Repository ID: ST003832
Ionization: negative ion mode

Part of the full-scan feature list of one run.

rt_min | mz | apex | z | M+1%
11.14 | 529.957 | 6.4e5 | - | -
11.14 | 307.048 | 5.9e5 | 1 | 12
11.16 | 207.015 | 9.2e7 | 1 | 7
11.16 | 75.009 | 2.4e6 | - | -
11.16 | 89.025 | 1.6e6 | - | -
11.18 | 456.994 | 2.7e6 | - | -
11.18 | 438.983 | 1.7e6 | 1 | 15
11.18 | 647.008 | 1.5e6 | 1 | 25
11.18 | 534.971 | 8.3e5 | 1 | 20
11.19 | 422.028 | 3.5e7 | - | -
11.19 | 425.027 | 5.1e6 | - | -
11.19 | 422.994 | 9.2e5 | 1 | 9
11.19 | 279.053 | 6.0e5 | 1 | 6
11.21 | 137.034 | 3.1e6 | - | -
11.21 | 565.050 | 1.9e6 | - | -
11.21 | 117.020 | 1.7e6 | - | -
11.21 | 135.071 | 1.6e6 | - | -
11.21 | 99.009 | 8.3e5 | - | -
11.24 | 423.024 | 1.5e8 | 1 | 14
11.24 | 135.026 | 2.2e6 | - | -
11.24 | 332.063 | 2.1e6 | 1 | 14
11.24 | 379.034 | 1.6e6 | - | -
11.24 | 437.020 | 1.5e6 | - | -
11.24 | 175.036 | 6.7e5 | - | -
11.31 | 136.033 | 9.7e6 | - | -
11.31 | 135.073 | 8.2e5 | - | -
11.34 | 175.036 | 1.6e7 | - | -
11.34 | 117.020 | 1.3e6 | 1 | 4
11.39 | 363.039 | 8.4e5 | - | -
11.39 | 423.000 | 6.1e5 | - | -
11.41 | 175.036 | 2.2e7 | 1 | 5
11.41 | 135.025 | 1.4e6 | - | -
11.44 | 132.031 | 2.1e7 | 1 | 4
11.49 | 135.025 | 9.1e5 | - | -
11.51 | 351.039 | 1.1e6 | 1 | 17
11.55 | 303.084 | 7.3e5 | - | -
11.56 | 94.981 | 2.4e6 | - | -
11.56 | 129.020 | 1.5e6 | - | -
11.56 | 99.009 | 8.1e5 | 1 | 6
11.56 | 135.037 | 6.2e5 | 1 | 8
11.58 | 135.025 | 6.3e5 | - | -
11.63 | 136.033 | 4.0e6 | - | -
11.63 | 335.007 | 1.4e6 | 1 | 11
11.66 | 118.999 | 2.4e6 | 1 | 3
11.76 | 129.020 | 1.5e6 | - | -
11.76 | 132.031 | 8.4e5 | - | -
11.84 | 94.981 | 2.7e6 | - | -
11.89 | 88.988 | 4.2e6 | - | -
11.89 | 425.039 | 1.9e6 | 1 | 14
11.91 | 165.041 | 5.2e6 | 1 | 5
11.91 | 209.031 | 3.4e6 | 1 | 8
11.91 | 136.034 | 1.5e6 | - | -
11.91 | 99.009 | 6.1e5 | - | -
11.96 | 611.149 | 5.0e6 | 1 | 25
11.96 | 617.157 | 1.1e6 | 1 | 21
11.96 | 313.005 | 8.6e5 | 1 | 7
11.98 | 305.070 | 1.1e6 | 2 | 25
11.99 | 88.988 | 1.8e7 | - | -
12.04 | 220.940 | 1.7e6 | 1 | 4
12.07 | 210.973 | 8.4e5 | - | -
12.09 | 288.950 | 7.2e5 | - | -
12.14 | 88.988 | 9.1e6 | - | -
12.22 | 482.962 | 2.2e6 | 1 | 9
12.22 | 504.931 | 6.5e5 | 1 | 27
12.25 | 96.960 | 7.0e5 | - | -
12.40 | 338.990 | 7.0e5 | - | -
12.40 | 191.020 | 7.4e6 | 1 | 7
12.40 | 111.009 | 9.2e5 | 1 | 6
12.50 | 481.979 | 6.5e5 | 1 | 10
12.53 | 129.020 | 1.4e6 | - | -
12.53 | 99.009 | 6.9e5 | - | -
12.60 | 360.058 | 6.0e5 | 1 | 15
12.63 | 176.029 | 8.8e5 | - | -
12.68 | 304.080 | 7.1e6 | 1 | 11
12.68 | 247.010 | 1.6e6 | 1 | 9
12.71 | 175.025 | 1.3e7 | 1 | 7
12.71 | 286.069 | 1.4e6 | 1 | 11
12.74 | 390.069 | 1.2e6 | 1 | 17
12.81 | 173.010 | 2.0e6 | 1 | 6
12.81 | 129.020 | 1.9e6 | 1 | 6
12.81 | 89.025 | 7.0e5 | - | -
13.07 | 94.981 | 2.1e6 | - | -
13.18 | 94.981 | 2.1e6 | - | -
13.18 | 116.983 | 9.5e5 | 1 | 3
13.18 | 543.952 | 6.7e5 | - | -
13.20 | 521.985 | 1.2e6 | 1 | 13
13.28 | 94.981 | 2.1e6 | - | -
13.41 | 189.005 | 1.9e6 | 1 | 7
13.44 | 129.020 | 1.3e6 | - | -
13.46 | 94.981 | 2.1e6 | - | -
13.77 | 127.004 | 1.4e6 | 1 | 6
13.80 | 94.981 | 2.2e6 | - | -
13.90 | 94.981 | 2.1e6 | - | -
13.93 | 320.063 | 1.7e6 | 1 | 12
13.93 | 129.020 | 1.1e6 | - | -
13.95 | 302.053 | 6.3e5 | 1 | 11
14.00 | 94.981 | 2.1e6 | - | -
14.05 | 135.030 | 1.3e6 | - | -
14.13 | 173.105 | 2.3e6 | 1 | 7
14.16 | 183.113 | 1.3e6 | - | -
14.21 | 94.981 | 2.1e6 | - | -
14.59 | 129.020 | 1.0e6 | - | -
14.75 | 94.981 | 2.0e6 | - | -
14.83 | 129.020 | 9.8e5 | - | -
14.85 | 94.981 | 2.0e6 | - | -
14.98 | 254.982 | 5.9e5 | - | -
15.03 | 129.020 | 9.4e5 | - | -
15.19 | 94.981 | 2.0e6 | - | -
15.19 | 129.020 | 8.3e5 | - | -
15.45 | 94.981 | 2.1e6 | - | -
15.45 | 129.020 | 8.0e5 | - | -
15.53 | 172.959 | 8.2e5 | - | -
15.58 | 94.981 | 1.9e6 | - | -
15.76 | 129.020 | 8.5e5 | - | -
15.99 | 94.981 | 2.0e6 | - | -
16.12 | 94.981 | 1.8e6 | - | -
16.25 | 129.020 | 7.8e5 | - | -
16.59 | 94.981 | 1.9e6 | - | -
16.59 | 129.020 | 8.8e5 | - | -
16.77 | 129.020 | 7.2e5 | - | -
17.13 | 94.981 | 1.8e6 | - | -
17.13 | 129.020 | 7.5e5 | - | -
17.42 | 94.981 | 1.8e6 | - | -
17.60 | 129.020 | 6.2e5 | - | -
17.81 | 194.907 | 1.4e6 | - | -
18.09 | 162.961 | 1.4e6 | - | -
18.12 | 116.929 | 1.7e6 | - | -
18.24 | 162.960 | 3.2e7 | - | -
18.24 | 94.981 | 2.3e6 | - | -
18.24 | 129.020 | 7.1e5 | - | -
18.27 | 82.975 | 6.2e5 | - | -
18.36 | 80.012 | 2.8e6 | - | -
18.36 | 94.981 | 2.2e6 | - | -
18.41 | 348.389 | 2.0e6 | - | -
18.41 | 230.937 | 1.2e6 | - | -
18.41 | 82.975 | 1.1e6 | - | -
18.41 | 683.445 | 9.2e5 | - | -
18.41 | 970.690 | 8.1e5 | 1 | 17
18.41 | 860.054 | 7.8e5 | - | -
18.41 | 253.928 | 7.4e5 | - | -
18.41 | 442.866 | 6.8e5 | 1 | 10
18.41 | 696.776 | 6.0e5 | - | -
18.41 | 399.885 | 5.9e5 | - | -
18.41 | 228.921 | 5.6e5 | - | -
18.44 | 145.984 | 3.5e6 | - | -
18.44 | 204.971 | 2.6e6 | 1 | 5
18.44 | 270.943 | 2.4e6 | - | -
18.44 | 877.715 | 1.6e6 | 1 | 14
18.44 | 613.804 | 1.3e6 | - | -
18.44 | 368.885 | 1.1e6 | - | -
18.44 | 277.925 | 1.0e6 | - | -
18.44 | 767.420 | 1.0e6 | - | -
18.44 | 402.873 | 9.7e5 | - | -
18.44 | 719.267 | 8.6e5 | - | -
18.44 | 666.284 | 8.5e5 | 1 | 14
18.44 | 171.961 | 8.4e5 | - | -
18.44 | 293.920 | 7.8e5 | - | -
18.44 | 739.263 | 7.5e5 | - | -
18.44 | 190.944 | 6.6e5 | - | -
18.46 | 188.940 | 4.5e7 | - | -
18.46 | 122.968 | 3.7e7 | - | -
18.46 | 96.989 | 1.1e6 | - | -
18.46 | 206.950 | 8.9e5 | - | -
18.46 | 772.252 | 6.2e5 | - | -
18.48 | 347.887 | 2.1e7 | 1 | 5
18.48 | 367.883 | 1.9e7 | - | -
18.48 | 612.801 | 1.6e7 | - | -
18.48 | 546.825 | 8.5e6 | - | -
18.48 | 401.371 | 1.9e6 | 1 | 10
18.48 | 453.851 | 1.7e6 | 1 | 7
18.49 | 228.932 | 7.7e7 | 1 | 3
18.49 | 400.869 | 6.0e7 | 1 | 5
18.49 | 294.904 | 5.5e7 | 1 | 3
18.49 | 334.897 | 5.3e7 | 1 | 4
18.49 | 440.862 | 2.4e7 | 1 | 5
18.49 | 166.958 | 1.7e7 | 1 | 3
18.49 | 100.986 | 1.5e7 | - | -
18.49 | 506.833 | 1.5e7 | 1 | 6
18.49 | 268.925 | 1.4e7 | - | -
18.49 | 824.731 | 1.1e7 | 1 | 10
18.49 | 665.782 | 5.1e6 | 1 | 14
18.49 | 685.781 | 4.7e6 | 1 | 15
18.49 | 632.797 | 4.4e6 | - | -
18.49 | 559.817 | 4.1e6 | 1 | 11
18.49 | 738.762 | 3.8e6 | - | -
18.49 | 144.976 | 2.7e6 | - | -
18.49 | 791.746 | 2.6e6 | 1 | 15
18.49 | 314.901 | 2.1e6 | 1 | 10
18.49 | 652.793 | 2.1e6 | 1 | 15
18.49 | 844.730 | 2.0e6 | - | -
18.49 | 310.936 | 1.8e6 | - | -
18.49 | 376.908 | 1.8e6 | - | -
18.49 | 368.385 | 1.6e6 | - | -
18.49 | 802.743 | 1.4e6 | - | -
18.49 | 897.711 | 1.4e6 | - | -
18.49 | 184.968 | 1.4e6 | - | -
18.49 | 484.851 | 1.1e6 | - | -
18.49 | 164.978 | 9.6e5 | - | -
18.49 | 526.829 | 9.6e5 | 1 | 11
18.49 | 864.726 | 9.2e5 | - | -
18.49 | 732.096 | 9.2e5 | - | -
18.49 | 312.915 | 9.0e5 | - | -
18.49 | 560.318 | 8.6e5 | 2 | 52
18.49 | 633.298 | 8.4e5 | - | -
18.49 | 359.892 | 8.4e5 | - | -
18.49 | 613.302 | 7.5e5 | - | -
18.49 | 873.385 | 7.3e5 | - | -
18.49 | 950.695 | 7.2e5 | - | -
18.49 | 686.282 | 7.1e5 | 2 | 97
18.49 | 124.002 | 7.0e5 | - | -
18.49 | 269.959 | 6.5e5 | - | -
18.49 | 187.956 | 6.3e5 | - | -
18.49 | 295.406 | 6.1e5 | - | -
18.51 | 162.961 | 7.2e7 | 1 | 1
18.51 | 718.766 | 8.1e6 | 1 | 9
18.51 | 930.696 | 5.2e6 | 1 | 12
18.51 | 579.813 | 2.0e6 | 1 | 11
18.51 | 416.900 | 1.4e6 | - | -
18.51 | 202.953 | 1.3e6 | - | -
18.51 | 908.713 | 1.2e6 | 1 | 13
18.51 | 758.761 | 1.2e6 | 1 | 30
18.51 | 789.410 | 1.0e6 | - | -
18.51 | 482.872 | 1.0e6 | - | -
18.51 | 754.089 | 9.6e5 | - | -
18.51 | 140.978 | 9.2e5 | - | -
18.51 | 983.680 | 8.2e5 | - | -
18.51 | 547.829 | 7.6e5 | - | -
18.51 | 792.248 | 6.1e5 | 2 | 65
18.53 | 771.750 | 3.4e6 | 1 | 14
18.53 | 80.012 | 2.3e6 | - | -
18.53 | 480.854 | 8.9e5 | - | -
18.53 | 838.065 | 7.8e5 | - | -
18.56 | 189.943 | 1.3e6 | - | -
18.61 | 80.012 | 2.8e6 | - | -
18.61 | 272.922 | 1.5e6 | - | -
18.65 | 334.889 | 6.8e5 | - | -
18.68 | 94.981 | 2.1e6 | - | -
18.95 | 94.981 | 2.0e6 | - | -
19.00 | 116.929 | 1.8e6 | - | -
19.02 | 310.878 | 1.9e6 | 1 | 4
19.02 | 350.871 | 1.2e6 | 1 | 3
19.02 | 416.843 | 1.1e6 | 1 | 5
19.03 | 244.906 | 3.1e6 | 1 | 2
19.05 | 204.914 | 4.4e6 | 1 | 3
19.05 | 178.935 | 1.5e6 | - | -
19.05 | 160.950 | 8.2e5 | - | -
19.05 | 366.845 | 6.3e5 | 1 | 4
19.08 | 326.853 | 9.8e5 | 1 | 4
19.10 | 95.986 | 1.1e6 | - | -
19.13 | 116.960 | 5.2e6 | - | -
19.15 | 138.942 | 2.8e6 | 1 | 1
19.15 | 182.932 | 2.0e6 | - | -
19.15 | 72.970 | 1.8e6 | - | -
19.15 | 260.880 | 1.7e6 | 1 | 2
19.17 | 342.827 | 8.0e5 | 1 | 4
19.21 | 220.888 | 4.5e6 | 1 | 2
19.26 | 95.986 | 2.0e6 | - | -
19.28 | 116.960 | 6.8e6 | 1 | 1
19.28 | 72.970 | 2.0e6 | - | -
19.28 | 276.854 | 1.5e6 | - | -
19.28 | 358.801 | 7.4e5 | - | -
19.31 | 160.950 | 2.5e6 | 1 | 2
19.31 | 139.976 | 2.0e6 | - | -
19.31 | 198.906 | 1.6e6 | - | -
19.31 | 154.916 | 1.1e6 | - | -
19.33 | 238.860 | 7.1e5 | - | -
19.33 | 236.862 | 3.4e6 | - | -
19.33 | 292.828 | 6.8e5 | - | -
19.44 | 116.929 | 5.9e5 | - | -
19.52 | 72.970 | 1.6e6 | - | -
19.56 | 244.906 | 1.1e6 | - | -
19.56 | 310.879 | 1.0e6 | - | -
